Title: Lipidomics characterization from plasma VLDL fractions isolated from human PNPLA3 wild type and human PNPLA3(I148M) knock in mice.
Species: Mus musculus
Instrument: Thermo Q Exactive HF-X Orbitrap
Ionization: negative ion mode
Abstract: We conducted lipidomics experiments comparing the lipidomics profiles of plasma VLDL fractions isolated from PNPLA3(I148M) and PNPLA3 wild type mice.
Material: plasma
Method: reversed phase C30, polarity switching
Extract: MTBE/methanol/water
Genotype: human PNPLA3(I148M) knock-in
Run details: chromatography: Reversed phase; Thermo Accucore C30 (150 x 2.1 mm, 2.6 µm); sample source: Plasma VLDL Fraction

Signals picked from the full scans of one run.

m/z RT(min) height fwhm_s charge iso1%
248.9045 17.04 5.7e5 6 - -
346.8721 17.04 5.5e5 4 - -
348.8698 17.04 4.0e5 4 - -
248.9493 17.04 3.6e5 16 - -
249.0063 17.04 3.2e5 17 - -
310.9311 17.06 2.7e5 295 - -
248.9972 17.09 3.3e5 105 - -
713.6217 17.13 7.3e5 7 1 43
781.6096 17.13 3.0e5 8 1 56
248.9044 17.16 5.2e5 4 - -
248.8979 17.23 7.4e5 6 - -
248.9446 17.28 3.4e5 22 - -
248.8971 17.38 6.3e5 12 - -
346.8721 17.44 7.2e5 4 - -
249.0494 17.44 6.7e5 23 - -
348.8698 17.44 5.4e5 4 - -
242.9436 17.48 5.6e5 389 - -
346.8721 17.51 3.1e5 4 - -
248.9009 17.59 8.6e5 24 - -
248.8977 17.69 6.1e5 5 - -
248.9040 17.73 6.2e5 3 - -
248.9615 17.76 3.4e6 252 - -
481.4633 17.78 2.1e5 104 - -
248.9584 17.85 7.4e5 7 - -
249.0020 17.85 3.4e5 61 - -
249.0496 17.91 6.9e5 14 - -
249.0422 17.94 7.0e5 16 - -
346.8722 17.94 4.7e5 8 - -
348.8699 17.94 3.7e5 10 - -
249.0463 17.97 8.4e5 11 - -
1011.8728 17.97 4.3e5 6 1 74
248.9493 17.98 2.8e5 62 - -
346.8721 18.13 3.7e5 5 - -
348.8699 18.13 2.3e5 4 - -
248.9615 18.19 3.3e6 16 - -
249.0453 18.19 8.4e5 18 - -
226.9657 18.20 3.0e5 322 - -
248.9048 18.22 6.3e5 7 - -
248.9614 18.31 3.2e6 4 - -
348.8698 18.31 2.6e5 8 - -
346.8721 18.35 3.5e5 12 - -
249.0490 18.44 6.5e5 13 - -
1011.8728 18.50 7.7e5 8 1 71
248.9615 18.53 4.0e6 20 - -
248.9044 18.59 7.7e5 13 - -
346.8720 18.69 2.9e5 8 - -
248.9446 18.76 3.3e5 11 - -
249.0067 18.81 3.2e5 11 - -
249.0456 18.82 9.1e5 10 - -
248.9972 18.84 2.9e5 73 - -
509.4942 18.84 2.4e5 65 - -
248.9406 18.91 3.2e5 25 - -
249.0501 19.03 4.7e5 14 - -
248.9493 19.12 2.5e5 29 - -
249.0428 19.13 7.2e5 15 - -
249.0466 19.19 8.0e5 6 - -
249.0018 19.26 2.6e5 47 - -
248.9006 19.28 7.9e5 16 - -
248.9449 19.33 3.3e5 11 - -
249.0422 19.44 5.5e5 13 - -
249.0462 19.58 7.6e5 8 - -
248.9402 19.64 3.2e5 57 - -
249.0500 19.72 3.8e5 5 - -
248.9024 19.73 7.6e5 11 - -
248.9056 19.77 4.3e5 10 - -
248.8982 19.94 6.6e5 11 - -
248.9972 19.98 2.5e5 66 - -
248.9494 19.99 2.2e5 7 - -
248.9014 20.07 7.9e5 9 - -
346.8720 20.11 2.2e5 9 - -
523.5100 20.11 2.0e5 82 - -
249.0421 20.14 6.1e5 7 - -
248.9042 20.20 7.4e5 5 - -
248.9406 20.26 3.1e5 35 - -
249.0019 20.26 2.7e5 36 - -
230.9862 20.26 2.7e5 263 - -
249.0495 20.30 4.6e5 4 - -
248.9448 20.42 2.5e5 9 - -
249.0495 20.45 5.4e5 8 - -
248.9447 20.70 2.7e5 14 - -
249.0064 20.81 3.3e5 11 - -
346.8722 20.87 2.3e5 5 - -
248.8984 20.92 7.1e5 11 - -
248.9493 20.99 3.1e5 47 - -
249.0056 20.99 2.7e5 6 - -
248.9040 21.08 6.9e5 12 - -
248.9851 21.13 1.1e6 84 - -
249.0018 21.13 2.5e5 17 - -
248.9402 21.15 3.1e5 11 - -
520.9109 21.18 1.3e6 8 1 10
249.0456 21.18 1.1e6 19 - -
249.0059 21.18 4.9e5 11 - -
248.9929 21.18 4.7e5 154 - -
427.9716 21.18 3.6e5 15 - -
504.9006 21.18 3.3e5 10 1 26
516.9189 21.18 2.7e5 8 - -
518.9160 21.18 2.6e5 13 - -
688.9582 21.18 2.5e5 24 - -
468.9421 21.18 2.2e5 14 - -
690.9555 21.18 2.1e5 11 - -
280.9398 21.19 1.9e6 9 - -
552.8773 21.19 2.4e5 9 - -
248.9010 21.22 9.0e5 5 - -
249.0493 21.24 6.4e5 9 - -
249.0440 21.37 7.5e5 12 - -
346.8720 21.38 2.2e5 13 - -
226.9784 21.41 8.2e5 584 - -
498.7849 21.43 2.0e5 7 - -
249.0436 21.53 7.5e5 18 - -
248.9422 21.58 2.9e5 26 - -
248.9036 21.69 7.0e5 9 - -
248.9429 21.75 3.1e5 11 - -
249.0088 21.85 2.4e5 4 - -
248.9405 21.90 3.4e5 4 - -
212.9789 21.93 2.4e5 191 - -
248.9441 21.97 2.4e5 5 - -
248.9049 22.04 6.0e5 28 - -
248.9399 22.04 3.1e5 7 - -
249.0019 22.04 3.0e5 6 - -
212.9105 22.13 2.3e5 5 - -
248.9493 22.13 2.2e5 5 - -
249.0060 22.16 3.4e5 5 - -
248.9425 22.26 3.7e5 11 - -
249.0021 22.26 2.7e5 9 - -
249.0058 22.36 2.7e5 9 - -
426.9681 22.38 3.8e6 100 - -
248.9440 22.39 2.8e5 8 - -
543.0272 22.39 2.5e5 51 - -
612.5641 22.42 2.1e5 82 - -
248.8976 22.51 7.4e5 25 - -
249.0059 22.54 4.0e5 8 - -
428.9637 22.57 2.3e5 19 - -
293.1762 22.74 5.7e5 261 - -
667.6244 22.74 3.2e5 53 1 51
495.4790 22.76 3.3e5 11 1 38
248.9621 22.77 1.6e7 9 1 7
253.1446 22.77 2.8e5 80 - -
523.5100 22.77 2.6e5 9 - -
243.1100 22.79 4.0e6 205 1 9
289.1156 22.79 1.9e6 230 1 13
316.9481 22.79 1.7e6 7 - -
263.9854 22.79 6.0e5 7 - -
331.9729 22.79 5.0e5 7 - -
306.9193 22.79 4.7e5 7 - -
353.9549 22.79 4.6e5 7 - -
238.9317 22.79 3.6e5 6 - -
439.4159 22.79 3.6e5 11 1 44
343.1239 22.79 3.4e5 8 - -
272.0505 22.79 3.3e5 11 - -
467.4474 22.79 2.9e5 31 2 80
212.9876 22.79 2.7e5 7 - -
399.9599 22.79 2.7e5 6 - -
355.0874 22.79 2.4e5 7 - -
378.9185 22.79 2.2e5 9 - -
635.6357 22.79 2.2e5 8 1 55
371.9015 22.79 2.2e5 6 - -
300.0817 22.79 2.0e5 14 - -
357.1033 22.80 2.4e7 10 1 11
315.0926 22.80 5.5e6 11 1 8
384.9357 22.80 3.0e6 11 1 7
279.0867 22.80 2.8e6 11 1 9
286.0659 22.80 2.6e6 10 1 10
745.6117 22.80 2.5e6 26 1 48
312.0428 22.80 2.0e6 50 1 8
343.0874 22.80 1.7e6 7 1 10
229.0941 22.80 1.7e6 261 1 10
729.6167 22.80 1.7e6 11 1 53
520.9108 22.80 1.3e6 14 1 11
265.0712 22.80 1.2e6 10 1 9
275.1000 22.80 1.0e6 208 - -
452.9234 22.80 9.1e5 7 - -
306.1059 22.80 9.0e5 45 - -
371.1189 22.80 6.8e5 10 - -
251.0915 22.80 4.6e5 10 - -
588.8982 22.80 3.7e5 8 - -
442.8946 22.80 3.6e5 7 - -
481.4634 22.80 3.5e5 15 1 37
374.9070 22.80 3.5e5 8 - -
372.1137 22.80 3.2e5 14 - -
237.0758 22.80 3.2e5 9 - -
510.8820 22.80 3.1e5 7 - -
509.4942 22.80 3.1e5 11 1 31
453.4318 22.80 3.1e5 27 1 44
242.1763 22.80 2.9e5 46 - -
425.4005 22.80 2.7e5 10 - -
502.9033 22.80 2.7e5 104 - -
735.5824 22.80 2.5e5 28 1 57
369.1031 22.80 2.4e5 8 - -
709.6472 22.80 2.3e5 15 1 56
677.6826 22.80 2.2e5 7 1 41
551.5416 22.80 2.2e5 11 1 44
301.1153 22.80 2.1e5 24 - -
411.3849 22.80 2.1e5 12 - -
537.5260 22.80 2.1e5 10 - -
333.9384 22.80 2.1e5 8 - -
321.9441 22.80 2.0e5 4 - -
280.9398 22.82 2.0e6 11 - -
383.0801 22.82 1.2e6 26 1 10
249.0482 22.82 8.5e5 17 - -
247.1052 22.82 6.3e5 19 - -
244.0555 22.82 3.2e5 10 - -
1027.8673 22.82 3.1e5 11 1 69
701.5850 22.82 2.8e5 10 - -
663.6672 22.82 2.1e5 10 1 50
725.6428 22.83 4.8e5 205 1 57
702.5886 22.83 2.2e5 8 - -
470.9391 22.83 2.1e5 18 - -
656.8862 22.83 2.0e5 8 - -
248.9971 22.85 3.1e5 130 - -
770.9613 22.85 2.6e5 42 - -
555.4985 22.86 8.2e5 212 1 43
499.4359 22.86 7.0e5 204 - -
611.5615 22.86 4.2e5 225 - -
527.4671 22.88 1.0e6 200 1 40
513.4515 22.88 2.4e5 46 - -
426.9682 22.89 4.1e6 146 1 10
248.9851 22.89 1.1e6 69 - -
248.9419 22.92 3.8e5 30 - -
249.0015 22.92 3.5e5 18 - -
248.8971 22.96 6.6e5 18 - -
695.6555 22.96 2.2e5 125 - -
344.9794 22.98 6.2e5 464 - -
248.9046 23.02 6.4e5 19 - -
248.9493 23.05 3.2e5 11 - -
249.0060 23.05 3.1e5 10 - -
209.1543 23.05 2.1e5 39 - -
294.9824 23.23 2.5e5 157 - -
249.0020 23.27 2.7e5 21 - -
403.0930 23.33 2.5e5 37 - -
248.9018 23.43 8.5e5 17 - -
814.6015 23.43 2.0e5 18 - -
249.0411 23.48 5.2e5 23 - -
248.9407 23.48 3.1e5 20 - -
541.4830 23.59 2.6e5 131 1 42
583.5301 23.61 5.9e5 235 - -
248.9493 23.62 2.2e5 11 - -
249.0056 23.64 3.5e5 9 - -
639.5930 23.64 3.4e5 151 - -
248.9451 23.65 2.8e5 9 - -
248.8974 23.75 6.4e5 21 - -
248.9007 23.87 8.8e5 104 - -
584.5329 23.90 2.7e5 178 - -
230.0472 23.93 7.0e5 156 - -
249.0056 23.99 3.5e5 9 - -
543.0272 24.02 3.0e5 145 - -
249.0022 24.06 3.5e5 6 - -
500.4391 24.06 2.8e5 184 - -
248.9394 24.06 2.8e5 10 - -
485.4203 24.06 2.5e5 188 1 38
557.8344 24.06 2.3e5 11 - -
249.0063 24.19 3.0e5 15 - -
248.9929 24.21 4.8e5 76 - -
249.0487 24.23 7.6e5 17 - -
248.9443 24.29 3.4e5 12 - -
248.9972 24.37 2.8e5 67 - -
249.0021 24.42 3.2e5 12 - -
248.9401 24.42 3.1e5 10 - -
262.0750 24.42 2.2e5 21 - -
507.2076 24.48 2.2e5 31 - -
249.0421 24.53 6.6e5 19 - -
249.0061 24.56 3.4e5 22 - -
569.5142 24.56 2.0e5 154 - -
249.0450 24.58 8.9e5 35 - -
248.8968 24.61 6.0e5 20 - -
813.5988 24.74 3.2e5 149 - -
248.9446 24.80 3.0e5 11 - -
248.9929 24.86 4.9e5 52 - -
797.6033 24.89 2.5e5 149 - -
229.0441 24.92 8.4e6 159 - -
248.9044 25.01 6.9e5 11 - -
248.9413 25.01 3.2e5 10 - -
249.0016 25.01 2.7e5 11 - -
249.0459 25.09 8.5e5 14 - -
280.9829 25.09 4.4e5 152 - -
249.0057 25.09 4.1e5 9 - -
248.9495 25.14 2.8e5 10 - -
248.8968 25.18 5.0e5 11 - -
248.9972 25.20 2.8e5 52 - -
249.0017 25.26 2.6e5 7 - -
343.1240 25.31 3.4e5 10 - -
367.1352 25.33 5.6e5 12 1 11
251.0916 25.33 4.3e5 13 - -
287.0986 25.33 2.9e5 17 - -
329.1082 25.34 9.1e6 8 1 11
215.1147 25.34 4.6e6 8 1 8
261.1206 25.34 3.1e6 8 1 10
452.9233 25.34 9.0e5 7 1 9
299.0976 25.34 6.8e5 6 1 13
201.0989 25.34 4.3e5 19 - -
231.1099 25.34 3.7e5 7 - -
724.8737 25.34 2.5e5 6 - -
299.1477 25.34 2.4e5 6 - -
356.1193 25.34 2.3e5 6 - -
311.0977 25.34 2.0e5 6 - -
588.8988 25.36 4.6e5 8 - -
313.1633 25.36 4.6e5 6 - -
415.1570 25.36 3.3e5 7 - -
375.1643 25.36 2.9e5 7 - -
443.1515 25.36 2.8e5 9 - -
656.8863 25.36 2.7e5 8 - -
331.9729 25.36 2.6e5 30 - -
439.8890 25.36 2.2e5 6 - -
316.9481 25.37 2.5e6 7 1 6
427.1562 25.37 8.1e5 7 1 13
343.1739 25.37 6.8e5 6 1 11
359.1690 25.37 4.3e5 6 - -
378.9186 25.37 3.3e5 7 - -
371.9015 25.37 3.0e5 8 - -
446.9063 25.37 2.5e5 5 - -
332.9224 25.37 2.4e5 7 - -
347.1687 25.37 2.4e5 7 - -
429.1722 25.37 2.2e5 7 - -
430.9282 25.37 2.1e5 6 - -
371.1688 25.37 2.1e5 9 - -
457.1670 25.39 7.3e5 7 1 15
294.9537 25.39 6.6e5 7 1 16
389.1797 25.39 5.7e5 6 - -
310.9312 25.39 4.6e5 8 - -
227.0283 25.39 4.1e5 9 - -
386.1300 25.39 2.8e5 9 - -
341.1583 25.39 2.2e5 5 - -
296.1354 25.39 2.1e5 6 - -
226.9658 25.40 1.2e6 8 1 14
242.9436 25.40 9.2e5 8 - -
299.9192 25.40 5.6e5 8 - -
362.9413 25.40 4.6e5 8 1 14
362.8760 25.40 4.4e5 10 1 26
303.9139 25.40 2.9e5 11 - -
254.9910 25.42 5.1e5 6 - -
288.9366 25.42 2.2e5 6 - -
471.9433 25.46 3.4e5 13 - -
257.9393 25.46 3.3e5 14 - -
348.8700 25.54 2.3e5 6 - -
248.9612 25.55 1.4e6 3 - -
235.9260 25.57 1.2e7 5 1 4
231.9316 25.57 3.0e6 23 - -
352.8540 25.57 2.1e6 5 - -
225.8971 25.57 1.7e6 5 - -
348.8595 25.57 1.0e6 5 - -
469.7815 25.57 9.1e5 5 - -
207.9309 25.57 8.0e5 5 - -
233.9306 25.57 7.9e5 6 - -
239.9494 25.57 7.5e5 6 - -
557.8341 25.57 7.4e5 5 - -
303.9137 25.57 7.2e5 4 - -
227.8941 25.57 6.5e5 5 - -
317.9656 25.57 6.5e5 5 - -
215.8682 25.57 6.2e5 5 - -
500.7852 25.57 6.1e5 6 - -
660.7103 25.57 4.7e5 6 - -
498.7849 25.57 4.1e5 5 - -
250.9812 25.57 3.6e5 6 - -
390.8707 25.57 3.3e5 6 - -
247.9832 25.57 3.3e5 5 - -
217.8652 25.57 3.2e5 6 - -
307.9370 25.57 3.1e5 8 - -
232.9312 25.57 3.0e5 6 - -
293.8851 25.57 2.7e5 6 - -
350.8582 25.57 2.7e5 5 - -
539.7879 25.57 2.3e5 8 - -
241.9463 25.57 2.3e5 8 - -
352.8541 25.72 5.1e5 6 - -
215.8682 25.72 4.9e5 5 - -
217.8653 25.72 3.7e5 3 - -
304.9143 25.78 4.9e5 26 - -
249.0444 26.04 2.8e5 8 - -
249.0487 26.08 2.2e5 13 - -
248.9613 26.13 9.8e5 6 - -
249.0445 26.16 2.7e5 19 - -
248.9614 26.34 1.0e6 21 1 5
231.9316 26.54 1.4e6 4 - -
207.9309 26.54 3.3e5 4 - -
249.0483 26.57 2.1e5 11 - -
248.9614 26.79 9.7e5 22 - -
248.9613 26.93 9.9e5 5 - -
248.9046 26.99 2.3e5 11 - -
248.9613 27.01 9.0e5 6 - -
248.9018 27.08 2.7e5 7 - -
249.0441 27.11 2.9e5 44 - -
248.9614 27.19 1.0e6 9 - -
248.8984 27.23 2.9e5 14 - -
249.0463 27.52 3.1e5 14 - -
249.0489 27.64 2.6e5 6 - -
248.9051 27.79 2.2e5 4 - -
248.8994 28.00 4.0e5 13 - -
248.9038 28.17 4.0e5 12 - -
249.0464 28.22 4.4e5 19 - -
248.8978 28.26 3.2e5 10 - -
249.0425 28.39 3.6e5 24 - -
